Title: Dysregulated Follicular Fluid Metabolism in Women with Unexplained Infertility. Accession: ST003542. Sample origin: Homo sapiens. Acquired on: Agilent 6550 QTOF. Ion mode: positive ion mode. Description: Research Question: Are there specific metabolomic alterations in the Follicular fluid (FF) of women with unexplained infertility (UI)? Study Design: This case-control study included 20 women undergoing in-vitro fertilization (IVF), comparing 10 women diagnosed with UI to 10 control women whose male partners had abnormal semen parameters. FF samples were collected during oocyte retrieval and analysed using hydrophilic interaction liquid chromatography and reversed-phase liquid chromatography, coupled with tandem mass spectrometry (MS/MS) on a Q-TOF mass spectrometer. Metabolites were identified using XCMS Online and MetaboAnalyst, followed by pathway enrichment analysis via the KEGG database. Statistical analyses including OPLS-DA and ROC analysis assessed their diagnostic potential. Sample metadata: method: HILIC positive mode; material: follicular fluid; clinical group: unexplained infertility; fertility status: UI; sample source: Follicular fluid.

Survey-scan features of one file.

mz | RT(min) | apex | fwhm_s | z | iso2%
247.079 | 3.60 | 5.5e3 | 43 | - | -
521.191 | 3.60 | 5.2e3 | 39 | - | -
333.078 | 3.60 | 4.9e3 | 25 | - | -
174.119 | 3.60 | 4.9e3 | 77 | - | -
123.079 | 3.60 | 4.8e3 | 79 | - | -
309.145 | 3.60 | 4.8e3 | 88 | - | -
298.113 | 3.60 | 4.8e3 | 24 | - | -
301.120 | 3.60 | 4.5e3 | 27 | - | -
385.181 | 3.60 | 4.1e3 | 53 | - | -
311.215 | 3.60 | 3.7e3 | 73 | - | -
391.197 | 3.60 | 3.5e3 | 95 | - | -
791.281 | 3.60 | 3.5e3 | 28 | - | -
311.159 | 3.60 | 3.3e3 | 52 | - | -
593.593 | 3.60 | 3.2e3 | 29 | - | -
476.303 | 3.60 | 2.9e3 | 34 | - | -
305.083 | 3.65 | 1.3e4 | 27 | - | -
142.085 | 3.65 | 1.3e4 | 24 | - | -
592.313 | 3.65 | 1.1e4 | 94 | - | -
118.085 | 3.65 | 1.1e4 | 114 | - | -
333.111 | 3.65 | 9.9e3 | 67 | - | -
202.119 | 3.65 | 9.6e3 | 39 | - | -
440.226 | 3.65 | 9.4e3 | 62 | 1 | -
282.105 | 3.65 | 9.1e3 | 34 | - | -
265.090 | 3.65 | 8.2e3 | 31 | - | -
735.257 | 3.65 | 7.0e3 | 34 | - | -
289.119 | 3.65 | 6.9e3 | 74 | - | -
295.129 | 3.65 | 6.0e3 | 88 | - | -
532.397 | 3.65 | 5.5e3 | 42 | - | -
432.235 | 3.65 | 5.3e3 | 78 | - | -
264.107 | 3.65 | 5.3e3 | 45 | - | -
188.090 | 3.65 | 5.3e3 | 51 | - | -
431.221 | 3.65 | 5.1e3 | 44 | - | -
366.170 | 3.65 | 4.5e3 | 46 | - | -
364.186 | 3.65 | 4.5e3 | 99 | - | -
413.142 | 3.65 | 4.1e3 | 66 | - | -
262.071 | 3.65 | 4.0e3 | 47 | - | -
436.192 | 3.65 | 3.9e3 | 29 | - | -
268.174 | 3.65 | 3.7e3 | 47 | - | -
225.142 | 3.65 | 3.6e3 | 13 | - | -
244.123 | 3.65 | 3.6e3 | 21 | - | -
437.197 | 3.65 | 3.4e3 | 65 | - | -
239.145 | 3.65 | 3.3e3 | 29 | - | -
752.515 | 3.65 | 2.9e3 | 32 | - | -
503.205 | 3.71 | 1.6e4 | 39 | 1 | -
531.403 | 3.71 | 1.3e4 | 97 | - | -
211.154 | 3.71 | 1.3e4 | 107 | - | -
342.261 | 3.71 | 1.3e4 | 29 | - | -
459.123 | 3.71 | 1.1e4 | 39 | - | -
121.064 | 3.71 | 1.0e4 | 47 | - | -
103.053 | 3.71 | 9.7e3 | 54 | - | -
322.126 | 3.71 | 9.5e3 | 36 | 1 | -
112.049 | 3.71 | 8.5e3 | 34 | - | -
210.075 | 3.71 | 7.6e3 | 42 | - | -
283.130 | 3.71 | 7.0e3 | 71 | - | -
121.029 | 3.71 | 6.0e3 | 63 | - | -
489.173 | 3.71 | 5.5e3 | 54 | - | -
405.165 | 3.71 | 5.4e3 | 31 | - | -
477.180 | 3.71 | 5.4e3 | 57 | - | -
149.023 | 3.71 | 4.5e3 | 88 | - | -
117.090 | 3.71 | 4.4e3 | 121 | - | -
114.101 | 3.71 | 4.4e3 | 61 | - | -
201.100 | 3.71 | 4.3e3 | 97 | - | -
955.363 | 3.71 | 3.7e3 | 34 | - | -
319.100 | 3.71 | 3.6e3 | 44 | - | -
411.120 | 3.71 | 3.5e3 | 21 | - | -
170.127 | 3.71 | 3.2e3 | 70 | - | -
741.234 | 3.71 | 3.2e3 | 24 | - | -
262.127 | 3.71 | 3.0e3 | 21 | - | -
254.103 | 3.71 | 2.6e3 | 17 | - | -
537.531 | 3.78 | 1.7e4 | 107 | 1 | -
315.119 | 3.78 | 8.3e3 | 42 | - | -
835.659 | 3.78 | 7.4e3 | 53 | 1 | -
202.105 | 3.78 | 6.1e3 | 22 | - | -
364.158 | 3.78 | 5.8e3 | 27 | - | -
230.246 | 3.78 | 5.7e3 | 98 | - | -
275.073 | 3.78 | 5.4e3 | 17 | - | -
354.168 | 3.78 | 5.3e3 | 68 | - | -
606.250 | 3.78 | 5.2e3 | 59 | - | -
425.158 | 3.78 | 5.1e3 | 22 | - | -
380.183 | 3.78 | 4.9e3 | 84 | - | -
102.090 | 3.78 | 4.7e3 | 36 | - | -
189.159 | 3.78 | 4.0e3 | 36 | - | -
485.231 | 3.78 | 4.0e3 | 24 | - | -
218.206 | 3.78 | 3.6e3 | 78 | - | -
287.098 | 3.78 | 3.5e3 | 22 | - | -
576.461 | 3.78 | 3.3e3 | 25 | - | -
833.644 | 3.78 | 3.3e3 | 36 | - | -
597.190 | 3.78 | 3.0e3 | 14 | - | -
209.080 | 3.78 | 3.0e3 | 17 | - | -
201.121 | 3.78 | 3.0e3 | 22 | - | -
397.209 | 3.78 | 2.9e3 | 39 | - | -
285.142 | 3.78 | 2.8e3 | 26 | - | -
286.090 | 3.83 | 1.7e4 | 36 | - | -
708.504 | 3.83 | 1.7e4 | 36 | 1 | -
140.117 | 3.83 | 9.6e3 | 108 | - | -
156.111 | 3.83 | 8.7e3 | 91 | - | -
120.101 | 3.83 | 6.7e3 | 72 | - | -
166.071 | 3.83 | 5.8e3 | 33 | - | -
498.250 | 3.83 | 5.5e3 | 35 | - | -
530.343 | 3.83 | 5.5e3 | 33 | - | -
582.588 | 3.83 | 5.1e3 | 25 | - | -
610.619 | 3.83 | 4.8e3 | 29 | - | -
126.054 | 3.83 | 4.7e3 | 62 | - | -
145.048 | 3.83 | 3.6e3 | 42 | - | -
680.473 | 3.83 | 3.6e3 | 74 | - | -
202.141 | 3.83 | 3.5e3 | 36 | - | -
187.131 | 3.83 | 3.5e3 | 21 | - | -
165.055 | 3.83 | 3.1e3 | 15 | - | -
463.120 | 3.83 | 2.9e3 | 26 | - | -
725.548 | 3.83 | 2.7e3 | 26 | - | -
385.087 | 3.89 | 1.6e4 | 26 | - | -
519.180 | 3.89 | 1.2e4 | 26 | - | -
475.097 | 3.89 | 8.1e3 | 18 | - | -
215.080 | 3.89 | 5.1e3 | 29 | - | -
143.117 | 3.89 | 5.1e3 | 33 | - | -
190.106 | 3.89 | 4.4e3 | 33 | - | -
321.056 | 3.89 | 4.2e3 | 18 | - | -
433.109 | 3.89 | 3.9e3 | 23 | - | -
266.123 | 3.89 | 3.6e3 | 15 | - | -
155.105 | 3.89 | 3.4e3 | 29 | - | -
522.592 | 3.89 | 2.8e3 | 26 | - | -
419.107 | 3.96 | 1.7e4 | 18 | 1 | -
725.202 | 3.96 | 1.5e4 | 37 | 1 | -
352.192 | 3.96 | 1.2e4 | 36 | - | -
144.101 | 3.96 | 8.6e3 | 36 | - | -
173.116 | 3.96 | 7.1e3 | 47 | - | -
290.267 | 3.96 | 7.0e3 | 101 | - | -
297.071 | 3.96 | 5.5e3 | 29 | - | -
203.102 | 3.96 | 4.9e3 | 33 | - | -
423.225 | 3.96 | 4.6e3 | 91 | - | -
501.206 | 3.96 | 4.6e3 | 26 | - | -
280.137 | 3.96 | 3.9e3 | 78 | - | -
971.338 | 3.96 | 3.7e3 | 19 | - | -
421.315 | 3.96 | 3.5e3 | 22 | - | -
248.111 | 3.96 | 3.3e3 | 26 | - | -
427.096 | 3.96 | 2.6e3 | 30 | - | -
801.677 | 4.02 | 1.5e4 | 47 | 1 | 17
150.090 | 4.02 | 6.9e3 | 36 | - | -
827.692 | 4.02 | 6.9e3 | 55 | 1 | 38
733.612 | 4.02 | 6.4e3 | 26 | - | -
113.022 | 4.02 | 5.0e3 | 15 | - | -
188.069 | 4.02 | 4.7e3 | 23 | - | -
773.645 | 4.02 | 4.6e3 | 50 | - | -
784.632 | 4.02 | 4.5e3 | 41 | - | -
148.132 | 4.02 | 3.9e3 | 19 | - | -
180.100 | 4.02 | 3.2e3 | 29 | - | -
250.163 | 4.02 | 3.1e3 | 26 | - | -
284.329 | 4.02 | 2.3e3 | 50 | - | -
525.190 | 4.08 | 1.8e4 | 19 | - | -
383.181 | 4.08 | 8.6e3 | 29 | - | -
173.137 | 4.08 | 8.5e3 | 37 | - | -
613.242 | 4.08 | 6.8e3 | 18 | - | -
809.645 | 4.08 | 6.7e3 | 51 | 1 | -
251.033 | 4.08 | 4.4e3 | 23 | - | -
222.132 | 4.08 | 3.5e3 | 23 | - | -
385.194 | 4.08 | 3.4e3 | 29 | - | -
609.173 | 4.08 | 3.4e3 | 27 | - | -
397.086 | 4.08 | 3.2e3 | 29 | - | -
807.629 | 4.08 | 3.0e3 | 26 | - | -
627.180 | 4.15 | 1.4e4 | 34 | 1 | -
412.255 | 4.15 | 1.3e4 | 19 | - | -
363.102 | 4.15 | 1.0e4 | 29 | - | -
371.107 | 4.15 | 9.8e3 | 26 | - | -
121.038 | 4.15 | 9.3e3 | 23 | - | -
523.242 | 4.15 | 9.2e3 | 34 | - | -
426.272 | 4.15 | 7.4e3 | 99 | - | -
493.158 | 4.15 | 6.3e3 | 23 | - | -
445.180 | 4.15 | 5.9e3 | 33 | - | -
483.293 | 4.15 | 5.1e3 | 102 | - | -
421.143 | 4.15 | 5.0e3 | 30 | - | -
414.212 | 4.15 | 5.0e3 | 33 | - | -
313.030 | 4.15 | 4.8e3 | 19 | - | -
355.078 | 4.15 | 4.1e3 | 30 | - | -
404.125 | 4.15 | 3.8e3 | 19 | - | -
422.299 | 4.15 | 3.5e3 | 22 | - | -
429.236 | 4.15 | 3.4e3 | 15 | - | -
537.350 | 4.15 | 3.4e3 | 22 | - | -
554.365 | 4.15 | 3.1e3 | 26 | - | -
371.072 | 4.15 | 3.0e3 | 19 | - | -
597.170 | 4.15 | 2.8e3 | 41 | - | -
509.317 | 4.15 | 2.6e3 | 26 | - | -
365.155 | 4.15 | 2.1e3 | 64 | - | -
796.519 | 4.21 | 1.6e4 | 50 | 1 | -
575.486 | 4.21 | 9.6e3 | 30 | - | -
824.549 | 4.21 | 9.4e3 | 47 | 1 | -
783.630 | 4.21 | 8.8e3 | 47 | - | -
603.517 | 4.21 | 8.2e3 | 34 | - | -
798.531 | 4.21 | 7.7e3 | 47 | 1 | -
820.517 | 4.21 | 7.5e3 | 47 | 1 | -
822.532 | 4.21 | 6.1e3 | 50 | - | -
847.600 | 4.21 | 5.4e3 | 15 | - | -
848.549 | 4.21 | 4.9e3 | 50 | - | -
331.197 | 4.21 | 4.5e3 | 60 | - | -
597.337 | 4.21 | 3.1e3 | 59 | - | -
553.311 | 4.21 | 3.0e3 | 68 | - | -
509.284 | 4.21 | 2.7e3 | 42 | - | -
846.531 | 4.21 | 2.6e3 | 38 | - | -
321.128 | 4.21 | 2.4e3 | 68 | - | -
795.571 | 4.27 | 1.5e4 | 18 | 1 | -
757.615 | 4.27 | 1.5e4 | 45 | - | -
